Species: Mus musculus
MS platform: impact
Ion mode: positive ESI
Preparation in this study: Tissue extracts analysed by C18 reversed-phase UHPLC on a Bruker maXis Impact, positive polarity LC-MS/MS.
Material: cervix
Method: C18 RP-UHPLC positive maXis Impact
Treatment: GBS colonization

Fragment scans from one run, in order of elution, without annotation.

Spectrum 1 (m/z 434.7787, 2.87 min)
102.092=25
123.116=22
145.048=27
162.075=6
202.107=100
203.109=18
228.122=6
234.177=7
284.184=15
285.194=6
331.216=8
335.231=6
434.780=7

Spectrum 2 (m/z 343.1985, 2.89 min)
81.071=3
84.084=6
99.044=4
101.026=4
102.090=5
123.116=19
145.049=65
162.076=5
202.106=100
203.107=6
228.122=5
331.220=4

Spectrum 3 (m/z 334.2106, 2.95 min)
86.062=5
96.082=5
98.061=19
102.094=4
112.077=2
124.075=54
125.081=5
136.113=5
149.059=3
164.107=100
165.108=10
202.103=2
209.130=5
249.157=8
285.916=2
312.924=3
331.212=2

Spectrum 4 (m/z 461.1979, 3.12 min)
89.062=3
177.113=3
246.132=5
459.181=41
461.200=100

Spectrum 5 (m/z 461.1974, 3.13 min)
459.132=4
459.186=25
461.198=100

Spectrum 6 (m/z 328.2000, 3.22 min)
81.072=11
84.082=10
99.044=6
100.077=5
101.026=5
102.092=9
115.038=3
123.117=31
126.058=4
128.106=3
140.141=3
143.094=20
144.068=3
145.049=54
159.065=11
162.076=5
170.077=3
198.150=7
202.107=100
203.110=9
216.122=24
217.126=3
227.138=5
228.122=9
242.138=3
243.148=6
245.146=6
324.214=4

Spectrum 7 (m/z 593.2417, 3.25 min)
129.103=4
331.210=5
417.168=4
590.341=4
593.242=100

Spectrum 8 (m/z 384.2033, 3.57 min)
133.084=37
202.102=25
331.214=63
381.697=47
382.207=22
384.201=100

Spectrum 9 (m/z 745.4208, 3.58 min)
129.103=3
705.994=3
745.421=100

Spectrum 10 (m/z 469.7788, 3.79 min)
89.061=100
102.092=74
123.119=32
133.085=55
166.087=37
177.112=36
182.027=45
202.109=33
240.110=40
277.096=31

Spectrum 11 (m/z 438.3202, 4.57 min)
123.117=12
195.135=12
202.110=6
298.199=46
299.204=7
300.204=5
338.231=100
339.235=23
438.321=60

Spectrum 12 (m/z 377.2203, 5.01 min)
202.108=5
312.917=5
331.217=9
375.204=17
377.219=100

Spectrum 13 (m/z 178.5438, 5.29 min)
70.982=6
88.995=11
105.036=9
152.061=100
153.068=52
154.074=6
169.064=7

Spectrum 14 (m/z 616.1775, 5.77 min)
498.149=1
540.007=1
543.151=1
555.170=2
556.169=1
557.164=32
558.166=11
559.168=2
614.182=8
616.177=100

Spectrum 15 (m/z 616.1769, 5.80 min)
498.149=1
499.154=1
540.005=1
543.149=1
555.170=2
556.169=1
557.163=32
558.166=13
559.171=2
614.181=7
616.177=100

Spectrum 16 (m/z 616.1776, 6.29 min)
184.073=1
331.952=1
393.971=2
413.973=1
415.967=1
455.989=2
457.982=1
475.996=3
477.987=4
498.143=2
540.006=10
555.170=3
557.163=34
558.017=3
558.168=14
559.167=2
572.147=2
573.153=2
614.181=7
616.177=100

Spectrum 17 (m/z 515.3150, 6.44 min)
86.098=6
104.108=37
105.110=2
109.104=1
146.981=21
164.993=1
184.072=3
198.967=2
212.051=1
216.979=1
240.099=2
313.273=23
314.277=4
334.952=1
415.219=3
449.196=2
459.140=1
459.248=100
460.251=13
461.252=2
478.262=1
478.325=6
479.334=2
485.783=2
486.261=1
515.313=2

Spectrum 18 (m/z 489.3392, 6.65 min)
220.936=3
419.174=9
437.185=5
447.236=3
489.339=100

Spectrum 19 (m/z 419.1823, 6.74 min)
146.982=6
203.045=3
221.056=7
285.111=5
321.145=9
322.152=2
341.178=3
343.193=2
359.189=4
416.305=2
419.182=100

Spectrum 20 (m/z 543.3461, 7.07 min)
86.099=4
104.108=34
146.981=21
164.993=2
184.072=2
341.304=19
342.307=4
443.258=2
478.332=1
487.279=100
488.284=15
489.282=2
506.362=2
513.799=1
514.308=1
543.343=2

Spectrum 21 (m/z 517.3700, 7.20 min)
184.073=3
210.968=3
362.261=3
449.190=7
450.195=5
467.205=9
517.370=100

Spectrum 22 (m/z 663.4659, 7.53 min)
184.072=14
207.998=3
663.467=100

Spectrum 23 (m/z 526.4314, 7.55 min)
89.062=87
133.085=100
134.091=18
177.114=45
184.073=40
221.137=13
327.201=50
328.206=17
341.300=29
523.339=12
523.597=16
524.381=13

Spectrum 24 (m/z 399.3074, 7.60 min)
86.098=1
104.105=1
125.000=1
131.085=1
163.016=2
175.012=2
184.070=3
256.005=1
264.263=1
319.198=1
331.214=2
337.205=2
355.210=1
379.753=1
399.308=100

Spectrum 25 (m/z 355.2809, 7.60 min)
86.097=4
97.100=3
125.001=4
184.071=17
264.266=11
265.271=4
317.182=3
355.281=100

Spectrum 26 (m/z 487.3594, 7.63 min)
184.072=2
198.968=3
216.975=2
264.266=9
362.261=6
362.759=3
371.261=12
371.766=4
380.269=3
487.361=100

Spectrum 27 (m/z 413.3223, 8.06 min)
86.096=5
163.015=3
184.070=3
198.964=2
216.980=2
264.268=3
337.203=10
339.224=2
355.217=3
362.260=3
413.323=100

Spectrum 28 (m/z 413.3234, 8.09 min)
124.997=3
163.014=3
180.958=4
184.070=4
198.966=4
264.263=5
311.298=3
337.201=13
338.206=4
362.260=3
413.322=100

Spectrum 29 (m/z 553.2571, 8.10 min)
184.069=3
337.204=8
339.217=3
419.183=4
502.330=5
553.258=100

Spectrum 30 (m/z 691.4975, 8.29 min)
184.073=45
185.073=3
549.487=9
550.498=4
689.426=3
691.499=100

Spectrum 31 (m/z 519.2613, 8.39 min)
184.072=1
362.248=1
363.174=1
371.264=1
371.776=1
380.266=1
516.333=1
516.397=13
517.398=5
519.261=100

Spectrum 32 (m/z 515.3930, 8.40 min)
363.173=5
515.392=100

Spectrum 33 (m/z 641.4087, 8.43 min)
283.261=2
371.266=3
638.384=2
639.395=27
641.407=100

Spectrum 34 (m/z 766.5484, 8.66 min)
86.098=3
95.086=2
120.966=3
146.981=19
164.007=6
184.072=100
185.075=12
186.076=3
561.491=2
561.523=4
562.527=2
578.530=2
583.473=5
584.476=2
601.522=2
623.501=7
624.501=2
625.520=11
626.521=4
627.534=9
628.542=5
629.548=2
707.497=14
708.494=6
709.510=4
721.487=3
763.599=3
764.525=6

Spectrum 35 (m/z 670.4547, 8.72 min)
283.263=21
311.256=15
311.291=23
364.259=5
667.418=5
668.421=5
668.623=8
670.460=100

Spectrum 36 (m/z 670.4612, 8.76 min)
184.068=4
283.264=10
311.257=8
311.291=11
667.423=3
668.620=5
670.456=100

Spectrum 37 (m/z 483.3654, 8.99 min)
85.030=4
464.513=3
480.551=19
481.558=9
483.364=100

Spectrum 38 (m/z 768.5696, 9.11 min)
83.088=3
86.098=11
146.981=35
164.993=3
184.072=100
185.075=8
239.236=4
358.304=3
561.526=6
563.540=6
564.543=5
583.509=5
585.520=4
621.496=4
625.516=4
627.534=43
628.538=22
629.547=4
707.500=18
708.507=9
709.513=24
710.519=8
711.511=3
729.484=4
745.486=3
754.533=5
765.515=3
766.570=19

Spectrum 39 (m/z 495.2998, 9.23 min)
494.476=1
494.566=28
495.143=1
495.300=100
495.568=11

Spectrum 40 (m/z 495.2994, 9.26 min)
492.553=4
495.297=100

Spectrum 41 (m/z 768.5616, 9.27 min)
86.097=4
95.086=2
146.981=33
164.009=2
184.073=100
185.074=5
239.233=3
358.310=4
561.520=3
563.540=11
564.538=4
571.468=4
585.522=4
599.495=3
627.438=3
627.537=44
628.539=23
629.543=8
695.458=3
697.472=3
707.499=15
708.503=8
709.516=29
710.520=15
723.493=5
724.496=3
754.530=8
766.576=15

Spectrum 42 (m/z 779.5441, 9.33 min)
86.098=6
125.000=2
146.981=45
147.985=1
164.992=3
184.072=100
185.076=4
467.251=1
575.504=8
576.507=3
577.519=10
578.523=2
597.485=17
598.490=6
599.501=15
600.505=4
721.479=17
722.482=7
723.493=18
724.498=6
725.501=1

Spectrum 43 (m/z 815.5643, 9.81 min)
86.098=5
120.969=3
146.981=18
148.984=2
149.134=2
164.006=2
184.072=100
185.076=5
207.998=7
341.309=2
606.544=2
627.533=5
628.542=6
629.552=9
630.554=4
631.518=3
752.521=2
753.540=2
755.499=11
756.508=2
757.506=3
759.516=4
811.597=6
812.518=15
812.600=6
813.521=10
813.603=3
815.564=41

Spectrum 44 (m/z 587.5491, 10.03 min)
585.405=3
587.548=100

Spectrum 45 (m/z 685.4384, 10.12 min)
682.792=24
683.122=35
683.464=29
683.797=9
685.438=100

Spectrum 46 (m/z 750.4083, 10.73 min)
184.075=2
226.950=3
361.269=2
693.355=2
709.381=100
710.279=2
710.386=47
711.383=46
712.385=20
713.391=4
747.496=1
750.416=2

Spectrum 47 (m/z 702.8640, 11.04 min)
129.989=5
158.963=19
226.950=100
227.956=5
265.962=12
279.267=5
294.936=8
339.290=10
362.924=13
430.917=6

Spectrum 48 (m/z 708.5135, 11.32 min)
129.988=7
158.966=7
197.971=5
226.951=15
265.958=16
439.206=7
440.211=5
495.263=67
496.268=20
551.328=80
552.332=29
553.344=9
607.395=100
608.393=49
609.395=10
663.454=96
664.459=39
665.460=10
705.581=5

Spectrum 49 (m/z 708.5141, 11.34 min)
158.967=4
226.950=12
265.962=17
439.199=7
495.263=68
496.269=26
551.235=6
551.330=80
552.329=29
553.335=11
607.390=100
608.397=34
609.398=6
663.454=85
664.460=48
665.462=15
666.470=5

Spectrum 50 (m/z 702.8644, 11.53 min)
90.978=7
158.963=23
226.950=100
227.952=4
265.960=9
279.265=2
294.933=7
313.276=2
339.289=7
340.289=2
362.924=12
430.909=3

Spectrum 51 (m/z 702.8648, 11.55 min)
90.979=9
129.987=3
158.963=25
226.951=100
227.956=2
265.962=6
294.937=7
339.291=10
362.925=13
363.932=2
430.912=7
